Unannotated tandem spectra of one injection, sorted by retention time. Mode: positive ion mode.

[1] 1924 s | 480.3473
- 91.047 | 43
- 93.060 | 54
- 95.081 | 62
- 105.067 | 72
- 107.079 | 57
- 109.100 | 60
- 121.099 | 48
- 132.050 | 62
- 146.062 | 97
- 254.125 | 48
- 283.170 | 168
- 286.182 | 106
- 340.208 | 68
- 354.247 | 105
- 366.247 | 64
- 404.295 | 59
- 405.303 | 48
- 422.303 | 1000
- 423.310 | 259
- 424.309 | 42
- 465.385 | 70
- 478.422 | 91

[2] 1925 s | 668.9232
- 117.094 | 77
- 133.094 | 81
- 262.130 | 112
- 283.261 | 1000
- 284.145 | 125
- 284.270 | 252
- 285.297 | 86
- 306.135 | 95
- 311.292 | 844
- 312.289 | 257
- 339.332 | 102
- 341.334 | 218
- 342.336 | 83
- 353.222 | 76
- 383.340 | 109
- 397.251 | 83
- 649.560 | 81
- 652.626 | 144
- 653.461 | 75
- 653.626 | 97
- 660.456 | 67
- 666.601 | 149

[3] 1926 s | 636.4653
- 97.092 | 201
- 111.112 | 325
- 115.073 | 209
- 117.087 | 1000
- 133.083 | 589
- 265.166 | 292
- 283.260 | 283
- 291.214 | 601
- 309.196 | 310
- 311.297 | 386
- 339.322 | 509
- 349.256 | 577
- 353.215 | 320
- 383.349 | 443
- 397.249 | 241
- 407.296 | 503
- 441.362 | 324
- 465.340 | 353
- 503.309 | 207
- 627.948 | 328
- 628.445 | 250
- 636.459 | 229

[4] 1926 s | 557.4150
- 133.081 | 211
- 265.166 | 187
- 269.280 | 138
- 299.289 | 159
- 307.255 | 220
- 309.189 | 507
- 313.310 | 1000
- 314.304 | 260
- 327.206 | 154
- 353.212 | 354
- 357.332 | 562
- 371.238 | 317
- 372.234 | 227
- 397.243 | 354
- 441.265 | 266
- 459.287 | 165
- 485.308 | 202
- 503.310 | 173
- 507.431 | 126
- 547.342 | 324
- 554.539 | 587
- 555.539 | 499

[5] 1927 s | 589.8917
- 101.061 | 381
- 104.063 | 348
- 262.130 | 630
- 277.185 | 321
- 283.268 | 486
- 309.189 | 674
- 309.254 | 420
- 323.211 | 381
- 327.192 | 536
- 353.223 | 547
- 357.338 | 1000
- 374.297 | 343
- 469.242 | 381
- 543.499 | 326
- 570.478 | 845
- 571.445 | 824
- 573.413 | 464
- 574.387 | 470
- 585.265 | 404
- 586.285 | 569
- 586.469 | 326
- 587.485 | 740

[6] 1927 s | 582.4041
- 117.087 | 230
- 133.084 | 787
- 265.167 | 327
- 283.261 | 224
- 309.193 | 493
- 310.200 | 184
- 313.304 | 1000
- 314.310 | 345
- 327.204 | 267
- 333.194 | 171
- 353.211 | 418
- 357.336 | 534
- 358.331 | 242
- 371.227 | 242
- 377.213 | 194
- 397.244 | 314
- 486.298 | 401
- 502.308 | 206
- 503.312 | 176
- 547.322 | 175
- 566.554 | 437
- 571.400 | 160

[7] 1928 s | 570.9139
- 95.092 | 82
- 117.083 | 86
- 271.269 | 226
- 301.264 | 205
- 302.279 | 92
- 315.285 | 312
- 316.295 | 181
- 329.285 | 113
- 371.228 | 1000
- 372.229 | 153
- 377.331 | 98
- 380.215 | 96
- 397.289 | 179
- 417.351 | 168
- 535.442 | 98
- 551.459 | 302
- 552.318 | 103
- 552.454 | 268
- 553.427 | 242
- 554.451 | 98
- 555.415 | 88
- 568.555 | 258

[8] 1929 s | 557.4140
- 117.085 | 250
- 133.085 | 720
- 265.160 | 391
- 283.167 | 139
- 309.189 | 483
- 311.224 | 167
- 313.308 | 1000
- 314.312 | 184
- 353.213 | 477
- 357.334 | 671
- 371.236 | 178
- 397.245 | 298
- 415.256 | 198
- 428.256 | 193
- 441.270 | 334
- 459.282 | 160
- 503.302 | 290
- 547.328 | 514
- 548.336 | 150
- 554.549 | 152
- 555.538 | 174
- 557.411 | 256

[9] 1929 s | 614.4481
- 95.078 | 268
- 97.095 | 293
- 117.088 | 371
- 133.079 | 483
- 265.157 | 562
- 285.276 | 975
- 309.191 | 592
- 327.205 | 309
- 329.306 | 596
- 339.329 | 960
- 353.216 | 751
- 371.217 | 272
- 383.357 | 530
- 397.245 | 400
- 415.256 | 897
- 416.263 | 278
- 472.293 | 279
- 519.426 | 247
- 595.463 | 604
- 596.482 | 330
- 597.464 | 478
- 612.508 | 1000

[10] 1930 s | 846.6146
- 103.035 | 661
- 104.043 | 92
- 105.038 | 57
- 138.090 | 70
- 278.749 | 73
- 279.122 | 64
- 291.224 | 81
- 295.210 | 70
- 313.307 | 68
- 314.308 | 127
- 341.343 | 72
- 367.178 | 76
- 393.301 | 59
- 411.195 | 62
- 445.391 | 67
- 549.401 | 62
- 587.331 | 64
- 829.575 | 100
- 830.568 | 230
- 831.622 | 81
- 842.789 | 67
- 846.615 | 1000

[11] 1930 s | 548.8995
- 95.073 | 118
- 109.070 | 112
- 294.317 | 93
- 296.328 | 445
- 297.278 | 1000
- 298.348 | 675
- 299.339 | 219
- 344.213 | 101
- 353.222 | 132
- 355.351 | 89
- 384.266 | 95
- 403.228 | 91
- 414.369 | 91
- 416.347 | 110
- 485.290 | 118
- 505.520 | 101
- 529.366 | 265
- 530.354 | 130
- 531.371 | 116
- 535.396 | 139
- 544.527 | 95
- 546.480 | 880

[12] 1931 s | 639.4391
- 97.094 | 303
- 109.096 | 234
- 111.112 | 251
- 115.072 | 219
- 117.087 | 1000
- 133.083 | 884
- 265.164 | 321
- 283.261 | 584
- 291.217 | 499
- 309.196 | 295
- 311.296 | 592
- 327.201 | 224
- 339.321 | 743
- 349.255 | 541
- 353.215 | 386
- 383.351 | 580
- 384.356 | 211
- 397.239 | 269
- 407.304 | 372
- 465.335 | 243
- 628.450 | 307
- 635.388 | 277

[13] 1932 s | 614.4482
- 95.081 | 343
- 97.094 | 307
- 109.098 | 312
- 111.114 | 418
- 133.085 | 1000
- 265.163 | 483
- 309.196 | 409
- 339.320 | 924
- 340.323 | 205
- 353.214 | 400
- 371.226 | 286
- 383.354 | 595
- 384.353 | 208
- 397.242 | 548
- 415.249 | 354
- 441.268 | 211
- 472.289 | 237
- 547.339 | 251
- 591.356 | 264
- 595.461 | 250
- 608.388 | 244
- 612.497 | 322

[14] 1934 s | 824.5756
- 109.102 | 138
- 131.087 | 98
- 271.146 | 82
- 309.269 | 154
- 310.285 | 91
- 335.758 | 107
- 341.341 | 116
- 367.355 | 463
- 395.319 | 84
- 399.391 | 88
- 431.267 | 91
- 488.343 | 104
- 500.425 | 125
- 519.323 | 102
- 566.441 | 98
- 673.787 | 102
- 744.974 | 88
- 781.397 | 86
- 807.492 | 172
- 808.544 | 261
- 810.479 | 91
- 824.564 | 1000

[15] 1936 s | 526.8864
- 89.051 | 25
- 109.093 | 27
- 130.160 | 26
- 133.080 | 35
- 257.237 | 76
- 299.345 | 31
- 314.199 | 29
- 315.285 | 1000
- 316.294 | 130
- 319.255 | 35
- 327.197 | 326
- 356.327 | 28
- 373.320 | 68
- 398.258 | 43
- 507.424 | 213
- 508.423 | 106
- 509.422 | 52
- 510.410 | 44
- 523.588 | 143
- 524.382 | 87
- 524.601 | 513
- 524.785 | 34

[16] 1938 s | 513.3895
- 111.115 | 238
- 133.084 | 470
- 283.201 | 235
- 309.177 | 628
- 313.309 | 699
- 327.209 | 402
- 328.201 | 399
- 353.215 | 640
- 357.337 | 812
- 371.220 | 277
- 375.355 | 253
- 397.245 | 295
- 415.267 | 557
- 419.397 | 286
- 422.277 | 185
- 441.316 | 217
- 459.283 | 551
- 485.294 | 202
- 496.410 | 262
- 503.318 | 1000
- 503.545 | 199
- 511.446 | 348

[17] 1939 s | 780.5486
- 111.046 | 108
- 171.147 | 39
- 283.301 | 32
- 309.270 | 112
- 311.313 | 43
- 341.341 | 126
- 367.355 | 111
- 368.334 | 55
- 369.358 | 65
- 399.363 | 46
- 413.360 | 54
- 457.424 | 41
- 465.316 | 33
- 475.434 | 34
- 487.336 | 51
- 510.442 | 34
- 711.226 | 32
- 763.510 | 88
- 764.708 | 54
- 765.570 | 36
- 778.645 | 34
- 780.541 | 1000

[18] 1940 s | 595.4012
- 95.085 | 284
- 97.093 | 410
- 111.108 | 279
- 133.083 | 861
- 265.162 | 225
- 283.259 | 214
- 295.294 | 353
- 309.199 | 595
- 327.186 | 229
- 339.320 | 773
- 340.327 | 416
- 349.179 | 231
- 353.214 | 796
- 371.225 | 242
- 383.346 | 1000
- 397.233 | 475
- 441.272 | 286
- 503.299 | 313
- 547.337 | 343
- 591.377 | 582
- 593.482 | 401
- 593.576 | 466

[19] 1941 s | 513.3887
- 89.048 | 190
- 111.115 | 122
- 133.082 | 1000
- 265.158 | 158
- 283.184 | 208
- 309.191 | 556
- 313.306 | 364
- 314.316 | 139
- 327.202 | 249
- 333.182 | 119
- 353.204 | 544
- 357.330 | 434
- 397.256 | 270
- 419.361 | 161
- 441.282 | 156
- 459.281 | 478
- 460.275 | 218
- 503.319 | 563
- 504.308 | 176
- 510.447 | 158
- 511.465 | 292
- 513.394 | 196

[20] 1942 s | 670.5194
- 103.036 | 225
- 279.157 | 25
- 283.269 | 68
- 284.261 | 36
- 287.256 | 73
- 301.277 | 38
- 311.290 | 44
- 313.305 | 108
- 314.305 | 32
- 323.169 | 37
- 345.302 | 57
- 357.339 | 87
- 363.306 | 28
- 383.218 | 28
- 429.237 | 129
- 430.235 | 27
- 459.263 | 30
- 652.613 | 58
- 653.486 | 326
- 654.488 | 122
- 668.616 | 128
- 670.513 | 1000

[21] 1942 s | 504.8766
- 94.064 | 193
- 109.056 | 151
- 116.051 | 151
- 256.085 | 216
- 264.322 | 151
- 271.140 | 151
- 278.115 | 135
- 283.263 | 228
- 313.315 | 197
- 328.260 | 135
- 360.224 | 193
- 371.384 | 135
- 373.270 | 185
- 403.363 | 154
- 411.236 | 135
- 430.304 | 151
- 453.318 | 228
- 460.490 | 181
- 485.319 | 205
- 487.352 | 189
- 489.420 | 143
- 502.438 | 1000

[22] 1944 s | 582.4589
- 97.098 | 108
- 103.035 | 688
- 132.052 | 139
- 279.145 | 126
- 283.263 | 89
- 295.175 | 227
- 297.168 | 112
- 313.310 | 690
- 314.305 | 128
- 341.177 | 702
- 342.182 | 95
- 357.336 | 530
- 358.340 | 82
- 371.220 | 128
- 486.300 | 162
- 502.301 | 214
- 503.301 | 135
- 519.420 | 82
- 565.428 | 835
- 566.441 | 468
- 567.450 | 181
- 582.457 | 1000

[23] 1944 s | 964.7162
- 133.083 | 90
- 135.113 | 71
- 311.332 | 264
- 313.305 | 185
- 341.791 | 72
- 369.371 | 429
- 370.370 | 104
- 376.805 | 61
- 396.840 | 74
- 397.238 | 65
- 397.920 | 67
- 427.395 | 63
- 465.445 | 65
- 467.322 | 65
- 604.111 | 74
- 616.446 | 99
- 619.545 | 74
- 947.671 | 134
- 948.691 | 140
- 948.908 | 63
- 949.675 | 117
- 964.713 | 1000

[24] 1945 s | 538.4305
- 103.038 | 56
- 279.136 | 15
- 283.261 | 19
- 284.328 | 64
- 285.337 | 18
- 297.151 | 50
- 298.344 | 76
- 313.305 | 38
- 327.199 | 16
- 357.332 | 12
- 373.332 | 10
- 401.323 | 13
- 475.390 | 13
- 521.408 | 61
- 522.396 | 20
- 536.609 | 1000

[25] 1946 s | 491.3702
- 89.055 | 364
- 103.032 | 691
- 104.066 | 536
- 109.088 | 491
- 264.123 | 627
- 266.099 | 373
- 271.234 | 382
- 283.291 | 418
- 284.229 | 391
- 292.240 | 800
- 353.292 | 382
- 358.259 | 500
- 371.244 | 446
- 421.400 | 391
- 433.314 | 437
- 448.315 | 582
- 459.310 | 1000
- 472.312 | 582
- 477.394 | 946
- 478.412 | 437
- 488.446 | 655
- 489.336 | 818

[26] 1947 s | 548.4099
- 95.077 | 86
- 97.094 | 48
- 109.100 | 84
- 111.117 | 53
- 133.083 | 106
- 295.298 | 60
- 296.333 | 187
- 297.282 | 112
- 298.346 | 1000
- 299.349 | 148
- 309.180 | 101
- 327.203 | 86
- 339.332 | 107
- 383.350 | 73
- 406.271 | 58
- 415.255 | 57
- 459.286 | 46
- 503.321 | 46
- 503.435 | 48
- 545.442 | 49
- 546.478 | 121
- 548.409 | 82

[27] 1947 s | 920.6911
- 283.318 | 609
- 307.743 | 978
- 308.933 | 370
- 354.229 | 391
- 358.419 | 870
- 363.312 | 413
- 484.304 | 761
- 534.299 | 478
- 552.440 | 717
- 564.539 | 500
- 680.410 | 826
- 681.512 | 652
- 743.306 | 652
- 744.250 | 478
- 889.697 | 587
- 900.510 | 500
- 904.622 | 522
- 905.667 | 1000
- 905.889 | 696
- 906.598 | 870
- 916.808 | 500
- 917.119 | 370

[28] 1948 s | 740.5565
- 103.034 | 171
- 109.103 | 20
- 117.084 | 24
- 279.148 | 28
- 309.282 | 178
- 310.287 | 23
- 339.330 | 64
- 341.341 | 43
- 367.219 | 21
- 369.364 | 33
- 383.354 | 26
- 427.385 | 19
- 456.257 | 22
- 473.257 | 50
- 474.246 | 29
- 598.416 | 22
- 677.511 | 30
- 723.519 | 139
- 724.534 | 80
- 737.561 | 23
- 738.516 | 84
- 740.550 | 1000

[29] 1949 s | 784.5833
- 95.077 | 90
- 103.033 | 274
- 159.108 | 61
- 261.163 | 71
- 281.172 | 66
- 283.292 | 79
- 310.255 | 59
- 320.180 | 59
- 341.337 | 98
- 367.178 | 61
- 369.348 | 96
- 381.327 | 61
- 383.352 | 130
- 384.345 | 64
- 604.370 | 61
- 636.410 | 61
- 665.482 | 64
- 715.494 | 67
- 732.462 | 61
- 749.545 | 72
- 767.547 | 96
- 784.582 | 1000

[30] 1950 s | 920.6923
- 117.095 | 404
- 299.058 | 423
- 313.295 | 404
- 314.326 | 317
- 327.191 | 327
- 340.243 | 317
- 358.360 | 221
- 359.401 | 346
- 363.061 | 336
- 398.216 | 365
- 443.228 | 250
- 517.876 | 404
- 533.446 | 298
- 573.276 | 298
- 575.373 | 317
- 583.425 | 231
- 659.599 | 240
- 826.320 | 298
- 848.015 | 433
- 887.616 | 250
- 904.709 | 577
- 905.700 | 1000

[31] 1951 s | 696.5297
- 101.054 | 73
- 103.037 | 249
- 295.289 | 37
- 309.279 | 437
- 310.282 | 141
- 311.286 | 84
- 323.176 | 62
- 339.324 | 38
- 340.322 | 44
- 367.192 | 45
- 369.355 | 70
- 383.343 | 110
- 411.206 | 35
- 429.237 | 95
- 430.226 | 50
- 580.207 | 36
- 679.494 | 273
- 680.500 | 103
- 681.476 | 66
- 693.476 | 67
- 694.592 | 160
- 696.529 | 1000

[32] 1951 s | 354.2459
- 97.009 | 14
- 99.022 | 24
- 113.017 | 10
- 126.035 | 121
- 127.045 | 14
- 280.188 | 9
- 296.118 | 6
- 319.215 | 8
- 335.297 | 7
- 339.330 | 13
- 354.242 | 1000

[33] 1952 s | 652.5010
- 95.078 | 55
- 103.036 | 251
- 270.710 | 66
- 279.140 | 84
- 283.269 | 275
- 284.263 | 59
- 307.270 | 69
- 309.279 | 377
- 310.277 | 117
- 311.290 | 110
- 323.180 | 68
- 339.326 | 140
- 371.238 | 53
- 383.343 | 156
- 384.348 | 64
- 385.202 | 265
- 574.366 | 59
- 589.466 | 111
- 635.479 | 356
- 636.478 | 145
- 650.631 | 56
- 652.501 | 1000

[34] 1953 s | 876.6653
- 117.083 | 189
- 251.085 | 178
- 307.207 | 230
- 311.325 | 459
- 313.327 | 385
- 314.319 | 348
- 336.131 | 167
- 337.762 | 196
- 358.338 | 252
- 367.185 | 178
- 369.367 | 393
- 424.277 | 185
- 427.407 | 189
- 428.406 | 219
- 429.500 | 178
- 543.482 | 259
- 749.884 | 167
- 860.633 | 881
- 861.631 | 1000
- 861.914 | 196
- 862.637 | 196
- 876.672 | 611

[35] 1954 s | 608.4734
- 103.034 | 193
- 262.191 | 114
- 283.268 | 296
- 309.270 | 1000
- 310.280 | 157
- 311.296 | 188
- 312.289 | 95
- 323.170 | 98
- 339.320 | 180
- 341.180 | 187
- 355.065 | 99
- 383.357 | 115
- 489.411 | 114
- 545.442 | 194
- 546.444 | 106
- 591.438 | 622
- 592.457 | 176
- 593.444 | 124
- 594.449 | 106
- 595.476 | 162
- 606.578 | 116
- 608.480 | 806

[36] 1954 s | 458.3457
- 95.058 | 452
- 97.060 | 596
- 111.069 | 643
- 125.097 | 1000
- 143.067 | 691
- 271.186 | 465
- 281.209 | 607
- 288.265 | 476
- 291.220 | 548
- 299.227 | 488
- 315.171 | 655
- 330.216 | 762
- 347.351 | 476
- 361.257 | 548
- 377.370 | 536
- 393.441 | 488
- 415.243 | 441
- 415.349 | 465
- 439.402 | 476
- 441.354 | 643
- 456.321 | 846
- 456.527 | 619

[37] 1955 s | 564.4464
- 103.037 | 192
- 109.093 | 177
- 272.205 | 133
- 281.283 | 113
- 284.247 | 111
- 297.152 | 284
- 299.358 | 90
- 309.275 | 1000
- 310.278 | 258
- 311.298 | 329
- 327.340 | 94
- 501.406 | 139
- 502.402 | 100
- 521.498 | 111
- 526.356 | 124
- 544.374 | 92
- 547.435 | 489
- 548.406 | 184
- 549.383 | 107
- 561.494 | 103
- 562.394 | 182
- 562.536 | 304

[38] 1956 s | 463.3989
- 123.109 | 225
- 146.082 | 191
- 253.137 | 225
- 257.095 | 309
- 266.162 | 197
- 273.137 | 185
- 283.223 | 174
- 291.196 | 202
- 297.282 | 214
- 322.757 | 230
- 325.241 | 360
- 333.227 | 202
- 348.252 | 287
- 384.382 | 191
- 427.404 | 185
- 444.326 | 214
- 445.355 | 455
- 446.302 | 191
- 448.393 | 180
- 449.398 | 197
- 461.278 | 657
- 461.387 | 1000

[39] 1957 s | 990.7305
- 85.085 | 146
- 97.094 | 89
- 102.057 | 127
- 109.091 | 133
- 115.072 | 123
- 118.090 | 101
- 133.095 | 120
- 175.150 | 133
- 353.203 | 104
- 359.814 | 155
- 369.362 | 127
- 384.370 | 98
- 427.398 | 136
- 565.458 | 82
- 603.459 | 98
- 691.053 | 114
- 842.401 | 111
- 973.729 | 85
- 974.701 | 127
- 974.891 | 98
- 986.563 | 76
- 990.724 | 1000

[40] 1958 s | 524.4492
- 111.108 | 17
- 117.088 | 28
- 270.325 | 37
- 283.168 | 16
- 283.236 | 15
- 285.278 | 46
- 298.340 | 49
- 299.155 | 12
- 299.349 | 19
- 304.154 | 12
- 315.298 | 16
- 327.198 | 102
- 329.301 | 13
- 479.436 | 25
- 489.434 | 19
- 507.431 | 79
- 508.429 | 28
- 509.400 | 28
- 520.671 | 15
- 521.491 | 23
- 522.091 | 14
- 522.589 | 1000

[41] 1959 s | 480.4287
- 103.063 | 217
- 113.131 | 68
- 117.089 | 131
- 141.151 | 68
- 266.152 | 67
- 269.106 | 82
- 271.264 | 494
- 283.173 | 476
- 285.282 | 137
- 316.952 | 68
- 324.249 | 100
- 329.307 | 1000
- 330.306 | 161
- 331.296 | 119
- 347.315 | 93
- 382.205 | 87
- 387.338 | 81
- 388.353 | 109
- 463.393 | 398
- 464.394 | 131
- 475.331 | 90
- 478.435 | 237

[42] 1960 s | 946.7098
- 95.082 | 507
- 101.049 | 493
- 132.043 | 620
- 293.276 | 408
- 299.715 | 605
- 321.237 | 774
- 339.353 | 507
- 355.240 | 380
- 388.772 | 225
- 426.278 | 437
- 427.403 | 437
- 494.408 | 296
- 641.462 | 253
- 666.549 | 253
- 680.383 | 239
- 772.521 | 423
- 844.661 | 239
- 915.583 | 394
- 930.714 | 408
- 931.657 | 578
- 938.631 | 253
- 946.705 | 1000

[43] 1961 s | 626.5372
- 269.191 | 53
- 283.172 | 52
- 283.277 | 51
- 291.202 | 79
- 295.196 | 38
- 301.269 | 1000
- 302.276 | 224
- 303.290 | 60
- 309.220 | 86
- 319.281 | 117
- 329.297 | 86
- 359.313 | 280
- 360.322 | 88
- 377.318 | 90
- 415.263 | 74
- 417.352 | 95
- 455.326 | 45
- 525.547 | 41
- 609.491 | 349
- 610.484 | 105
- 611.487 | 72
- 624.510 | 72

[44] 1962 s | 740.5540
- 103.033 | 7
- 121.108 | 8
- 171.137 | 30
- 283.244 | 13
- 286.077 | 8
- 291.207 | 11
- 301.154 | 8
- 303.207 | 16
- 309.279 | 16
- 310.276 | 13
- 359.276 | 13
- 439.324 | 8
- 459.134 | 8
- 465.346 | 8
- 723.508 | 28
- 724.600 | 8
- 725.485 | 8
- 727.566 | 19
- 728.560 | 8
- 737.538 | 11
- 738.531 | 16
- 740.547 | 1000

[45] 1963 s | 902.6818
- 109.110 | 957
- 133.086 | 326
- 278.293 | 978
- 286.099 | 1000
- 309.166 | 674
- 311.258 | 522
- 339.405 | 435
- 405.314 | 457
- 443.308 | 674
- 456.394 | 978
- 560.261 | 630
- 606.305 | 435
- 843.637 | 217
- 878.287 | 261
- 883.763 | 370
- 886.607 | 630
- 887.651 | 739
- 888.648 | 804
- 898.880 | 261
- 899.264 | 413
- 900.685 | 435
- 902.675 | 283

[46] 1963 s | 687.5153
- 117.089 | 294
- 291.212 | 505
- 295.100 | 310
- 349.260 | 489
- 355.064 | 278
- 356.081 | 377
- 421.293 | 377
- 429.091 | 1000
- 430.086 | 904
- 431.089 | 681
- 461.331 | 521
- 465.337 | 530
- 503.306 | 332
- 559.391 | 358
- 617.433 | 294
- 618.417 | 332
- 635.407 | 584
- 653.455 | 326
- 671.484 | 326
- 672.487 | 441
- 684.167 | 320
- 685.209 | 565

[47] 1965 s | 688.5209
- 291.208 | 186
- 349.260 | 163
- 350.256 | 141
- 355.055 | 180
- 357.067 | 167
- 407.284 | 258
- 421.297 | 149
- 429.076 | 273
- 430.098 | 548
- 431.070 | 417
- 432.080 | 215
- 461.321 | 194
- 559.390 | 1000
- 560.381 | 149
- 617.402 | 310
- 635.416 | 389
- 636.414 | 209
- 653.436 | 184
- 671.504 | 403
- 672.508 | 281
- 673.525 | 194
- 686.203 | 176

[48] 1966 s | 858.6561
- 109.094 | 479
- 134.078 | 330
- 282.185 | 298
- 298.199 | 574
- 309.184 | 309
- 310.214 | 319
- 310.315 | 319
- 355.204 | 638
- 383.320 | 372
- 384.364 | 447
- 390.200 | 340
- 411.246 | 372
- 428.322 | 574
- 504.288 | 319
- 563.278 | 383
- 622.496 | 309
- 717.884 | 447
- 841.675 | 372
- 842.650 | 968
- 843.632 | 1000
- 846.523 | 287
- 856.103 | 340

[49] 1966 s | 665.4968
- 117.096 | 68
- 283.284 | 379
- 284.302 | 76
- 291.221 | 92
- 309.229 | 99
- 311.296 | 1000
- 312.175 | 55
- 312.301 | 75
- 321.798 | 58
- 341.337 | 720
- 342.342 | 209
- 349.247 | 133
- 399.379 | 133
- 407.314 | 130
- 425.329 | 95
- 465.340 | 73
- 607.413 | 69
- 627.328 | 57
- 629.531 | 54
- 649.569 | 219
- 651.502 | 62
- 663.421 | 61

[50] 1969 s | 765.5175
- 99.034 | 25
- 271.146 | 22
- 291.237 | 25
- 315.225 | 23
- 316.713 | 25
- 321.730 | 23
- 322.249 | 29
- 341.338 | 46
- 344.248 | 26
- 387.237 | 23
- 396.380 | 24
- 399.359 | 27
- 467.356 | 22
- 470.297 | 24
- 561.835 | 26
- 669.481 | 42
- 670.484 | 22
- 686.465 | 22
- 703.433 | 22
- 720.469 | 61
- 763.526 | 48
- 765.512 | 1000

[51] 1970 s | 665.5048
- 115.081 | 197
- 117.082 | 473
- 283.267 | 386
- 284.263 | 150
- 291.214 | 420
- 311.286 | 899
- 323.304 | 174
- 341.334 | 1000
- 342.327 | 332
- 349.250 | 126
- 389.266 | 122
- 399.386 | 317
- 407.309 | 293
- 425.315 | 188
- 465.341 | 257
- 466.355 | 167
- 475.461 | 130
- 482.348 | 131
- 528.375 | 116
- 649.550 | 447
- 650.569 | 250
- 663.493 | 122

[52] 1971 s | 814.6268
- 109.110 | 17
- 111.131 | 28
- 124.148 | 15
- 133.081 | 60
- 277.293 | 18
- 291.220 | 17
- 309.189 | 50
- 339.314 | 37
- 383.353 | 59
- 384.362 | 37
- 397.237 | 21
- 440.278 | 19
- 451.391 | 21
- 452.354 | 15
- 485.295 | 15
- 529.285 | 17
- 547.321 | 32
- 797.591 | 218
- 798.601 | 346
- 799.594 | 126
- 800.613 | 40
- 814.625 | 1000

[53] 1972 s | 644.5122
- 92.053 | 147
- 99.034 | 154
- 271.206 | 128
- 273.123 | 330
- 311.248 | 180
- 313.301 | 131
- 315.236 | 147
- 333.183 | 122
- 357.230 | 128
- 369.220 | 151
- 382.865 | 151
- 390.080 | 128
- 403.235 | 545
- 409.292 | 144
- 459.278 | 289
- 515.356 | 1000
- 516.362 | 327
- 533.441 | 128
- 625.446 | 135
- 627.450 | 365
- 628.503 | 154
- 642.478 | 340

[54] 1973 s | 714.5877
- 107.080 | 205
- 265.182 | 107
- 283.257 | 276
- 285.274 | 390
- 287.114 | 125
- 291.257 | 120
- 295.229 | 107
- 298.230 | 114
- 311.201 | 125
- 329.308 | 1000
- 330.293 | 285
- 373.334 | 114
- 377.284 | 105
- 427.441 | 107
- 479.393 | 118
- 505.374 | 120
- 523.406 | 263
- 524.451 | 180
- 563.446 | 229
- 697.514 | 450
- 698.540 | 252
- 712.596 | 180

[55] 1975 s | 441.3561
- 90.972 | 8
- 105.070 | 18
- 132.047 | 23
- 246.065 | 21
- 277.198 | 23
- 285.163 | 16
- 298.018 | 8
- 316.203 | 24
- 379.291 | 29
- 410.265 | 23
- 422.402 | 21
- 423.331 | 16
- 424.336 | 14
- 425.416 | 21
- 425.909 | 5
- 436.828 | 8
- 438.882 | 14
- 439.057 | 14
- 439.233 | 9
- 439.344 | 22
- 439.520 | 25
- 441.355 | 1000

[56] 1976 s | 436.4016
- 103.067 | 196
- 111.127 | 148
- 252.162 | 132
- 264.174 | 192
- 268.268 | 164
- 283.256 | 116
- 285.276 | 800
- 286.273 | 236
- 288.147 | 144
- 292.200 | 120
- 337.285 | 116
- 343.321 | 188
- 347.284 | 136
- 362.323 | 156
- 401.339 | 192
- 402.348 | 188
- 416.298 | 124
- 419.368 | 1000
- 420.376 | 348
- 434.248 | 116
- 434.359 | 288
- 436.398 | 388

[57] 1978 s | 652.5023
- 109.095 | 50
- 133.096 | 24
- 269.274 | 25
- 283.262 | 44
- 309.182 | 41
- 309.271 | 152
- 310.281 | 60
- 311.297 | 47
- 313.308 | 148
- 327.192 | 37
- 353.225 | 39
- 357.338 | 222
- 371.219 | 37
- 415.255 | 215
- 507.434 | 23
- 551.427 | 32
- 595.475 | 40
- 635.496 | 31
- 639.501 | 1000
- 640.487 | 23
- 650.489 | 29
- 652.497 | 856

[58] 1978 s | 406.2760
- 97.004 | 6
- 98.009 | 12
- 99.021 | 57
- 126.034 | 151
- 127.039 | 9
- 128.028 | 6
- 132.037 | 8
- 282.146 | 5
- 406.278 | 1000

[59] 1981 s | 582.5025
- 103.080 | 64
- 107.086 | 67
- 131.104 | 78
- 283.274 | 130
- 286.262 | 73
- 315.288 | 1000
- 316.287 | 201
- 319.293 | 61
- 333.307 | 75
- 371.223 | 327
- 373.322 | 175
- 374.343 | 82
- 392.348 | 80
- 409.334 | 91
- 424.346 | 70
- 431.370 | 159
- 502.300 | 117
- 547.375 | 66
- 565.485 | 268
- 566.472 | 163
- 580.368 | 165
- 580.575 | 78

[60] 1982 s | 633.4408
- 101.051 | 25
- 117.111 | 19
- 135.110 | 17
- 222.163 | 18
- 291.219 | 37
- 294.205 | 20
- 296.058 | 19
- 300.211 | 18
- 349.238 | 21
- 353.141 | 23
- 413.312 | 17
- 458.412 | 18
- 483.354 | 21
- 526.519 | 19
- 537.342 | 36
- 540.454 | 19
- 551.454 | 18
- 581.447 | 25
- 618.410 | 22
- 630.555 | 20
- 631.476 | 158
- 633.436 | 1000

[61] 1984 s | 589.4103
- 108.090 | 19
- 253.107 | 25
- 273.247 | 27
- 298.200 | 18
- 317.174 | 27
- 319.238 | 20
- 347.216 | 23
- 391.279 | 18
- 415.233 | 21
- 419.329 | 29
- 443.310 | 18
- 447.254 | 22
- 457.320 | 19
- 505.389 | 22
- 553.364 | 25
- 557.304 | 19
- 572.436 | 28
- 573.410 | 16
- 582.267 | 28
- 587.051 | 17
- 587.446 | 601
- 589.415 | 1000

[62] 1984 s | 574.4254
- 123.107 | 515
- 284.193 | 485
- 285.136 | 788
- 340.308 | 561
- 365.274 | 515
- 370.269 | 485
- 371.209 | 970
- 372.258 | 530
- 446.890 | 576
- 461.398 | 500
- 483.350 | 545
- 493.348 | 530
- 501.945 | 485
- 520.342 | 530
- 537.356 | 909
- 539.381 | 1000
- 547.332 | 606
- 550.882 | 621
- 554.445 | 757
- 555.791 | 591
- 571.384 | 606
- 572.423 | 545

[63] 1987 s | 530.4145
- 138.042 | 15
- 281.050 | 12
- 307.997 | 14
- 328.223 | 17
- 396.237 | 13
- 397.305 | 12
- 456.489 | 14
- 491.393 | 14
- 510.409 | 22
- 511.202 | 17
- 526.833 | 13
- 527.442 | 24
- 528.414 | 43
- 528.601 | 15
- 528.879 | 30
- 530.414 | 1000

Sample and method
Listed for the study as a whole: Salinispora, Pseudomonas stutzeri, Pseudomonas plecoglossicida, Bacillus velezensis
MS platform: micrOTOF-Q II
Preparation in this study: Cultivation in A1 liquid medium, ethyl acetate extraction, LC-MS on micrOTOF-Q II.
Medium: A1 liquid medium
Extract: ethyl acetate
Material: culture extract
Dataset: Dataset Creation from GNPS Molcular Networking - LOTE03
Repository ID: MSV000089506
